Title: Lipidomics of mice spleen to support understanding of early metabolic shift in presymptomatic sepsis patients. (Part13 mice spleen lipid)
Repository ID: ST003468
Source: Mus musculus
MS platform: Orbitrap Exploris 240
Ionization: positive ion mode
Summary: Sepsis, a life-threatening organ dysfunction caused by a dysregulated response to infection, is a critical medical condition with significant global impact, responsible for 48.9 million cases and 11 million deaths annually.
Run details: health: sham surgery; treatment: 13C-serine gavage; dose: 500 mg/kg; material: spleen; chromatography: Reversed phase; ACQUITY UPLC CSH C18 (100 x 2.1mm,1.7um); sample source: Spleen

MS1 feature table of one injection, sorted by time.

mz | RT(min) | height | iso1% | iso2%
371.240 | 7.25 | 4.4e5 | - | -
236.168 | 7.25 | 2.6e5 | - | -
925.515 | 7.26 | 1.3e6 | 50 | -
738.508 | 7.26 | 7.9e5 | 43 | -
911.220 | 7.26 | 6.4e5 | - | -
931.528 | 7.26 | 3.7e5 | - | -
993.498 | 7.26 | 3.4e5 | 74 | -
909.546 | 7.27 | 2.4e6 | 57 | 18
742.577 | 7.27 | 6.8e5 | - | -
910.217 | 7.27 | 5.7e5 | 244 | -
906.315 | 7.27 | 4.1e5 | 74 | -
222.113 | 7.28 | 3.7e5 | - | -
960.651 | 7.28 | 3.6e5 | 55 | -
932.623 | 7.29 | 8.2e5 | - | -
855.660 | 7.29 | 6.3e5 | 61 | -
735.563 | 7.30 | 1.2e6 | - | -
1192.327 | 7.30 | 5.6e5 | - | -
787.508 | 7.30 | 4.8e5 | - | -
818.601 | 7.30 | 3.6e5 | - | -
754.535 | 7.31 | 1.9e6 | - | -
783.648 | 7.31 | 1.5e6 | - | -
1193.826 | 7.31 | 4.7e5 | - | -
227.451 | 7.31 | 4.6e5 | - | -
771.515 | 7.31 | 3.8e5 | - | -
854.538 | 7.31 | 3.7e5 | - | -
554.176 | 7.31 | 3.6e5 | - | -
801.544 | 7.33 | 1.2e6 | 91 | -
793.558 | 7.33 | 1.1e6 | 96 | -
203.086 | 7.33 | 1.1e6 | - | -
930.609 | 7.33 | 1.0e6 | 79 | -
1000.267 | 7.33 | 5.0e5 | - | -
228.105 | 7.33 | 4.2e5 | - | -
1218.325 | 7.33 | 4.2e5 | 188 | -
793.026 | 7.33 | 3.1e5 | - | -
856.488 | 7.33 | 2.7e5 | - | -
783.496 | 7.34 | 2.1e6 | - | -
786.505 | 7.34 | 1.0e6 | - | -
1235.298 | 7.34 | 4.4e5 | - | -
475.741 | 7.34 | 3.4e5 | - | -
805.049 | 7.35 | 1.5e6 | - | -
841.623 | 7.35 | 1.0e6 | 34 | -
783.450 | 7.35 | 9.5e5 | - | -
863.291 | 7.35 | 9.4e5 | 61 | 41
840.625 | 7.35 | 7.2e5 | - | -
1192.828 | 7.35 | 7.0e5 | 133 | -
837.607 | 7.35 | 6.5e5 | - | -
770.512 | 7.35 | 6.4e5 | - | -
763.530 | 7.35 | 6.0e5 | - | -
1184.332 | 7.35 | 5.7e5 | 213 | -
756.550 | 7.35 | 4.8e5 | - | -
839.554 | 7.35 | 4.1e5 | - | -
729.589 | 7.35 | 3.8e5 | - | -
812.537 | 7.35 | 3.7e5 | - | -
743.580 | 7.35 | 3.6e5 | - | -
238.099 | 7.35 | 2.6e5 | - | -
821.530 | 7.36 | 3.5e6 | 41 | 14
866.525 | 7.36 | 1.3e6 | 58 | 27
410.762 | 7.36 | 1.2e6 | 59 | -
862.290 | 7.36 | 8.3e5 | - | -
941.545 | 7.36 | 5.8e5 | - | -
938.532 | 7.36 | 5.7e5 | 67 | -
628.194 | 7.36 | 4.4e5 | - | -
526.431 | 7.36 | 3.2e5 | - | -
755.537 | 7.37 | 9.3e5 | - | -
872.538 | 7.37 | 9.0e5 | 40 | -
862.508 | 7.37 | 4.8e5 | - | -
934.513 | 7.37 | 4.7e5 | - | -
733.601 | 7.37 | 3.1e5 | - | -
768.591 | 7.38 | 1.6e6 | 53 | 16
762.531 | 7.38 | 9.1e5 | - | -
966.530 | 7.38 | 6.4e5 | - | -
722.514 | 7.38 | 6.1e5 | 46 | -
802.473 | 7.38 | 3.1e5 | - | -
499.313 | 7.38 | 2.5e5 | - | -
484.384 | 7.38 | 2.4e5 | - | -
368.425 | 7.39 | 2.7e5 | - | -
884.614 | 7.39 | 2.4e5 | - | -
856.579 | 7.40 | 2.7e5 | - | -
836.608 | 7.44 | 8.3e5 | - | -
565.387 | 7.45 | 5.6e5 | 28 | -
680.481 | 7.46 | 6.6e5 | 46 | -
572.489 | 7.46 | 5.9e5 | 32 | -
549.413 | 7.46 | 5.6e5 | 27 | -
540.535 | 7.46 | 2.7e5 | - | -
586.439 | 7.47 | 6.0e5 | 38 | -
600.520 | 7.47 | 2.5e5 | - | -
586.504 | 7.48 | 3.3e5 | - | -
659.528 | 7.49 | 1.0e6 | 38 | -
788.233 | 7.49 | 6.8e5 | - | -
789.233 | 7.49 | 5.8e5 | 74 | 38
544.457 | 7.50 | 9.3e5 | 33 | -
355.070 | 7.50 | 2.6e5 | - | -
819.264 | 7.51 | 1.5e6 | 48 | -
754.575 | 7.51 | 7.4e5 | 40 | -
865.651 | 7.51 | 3.4e5 | - | -
820.190 | 7.52 | 1.9e6 | 51 | 22
893.257 | 7.52 | 7.4e5 | - | -
577.519 | 7.52 | 5.7e5 | - | -
859.130 | 7.52 | 2.9e5 | - | -
823.173 | 7.52 | 2.6e5 | - | -
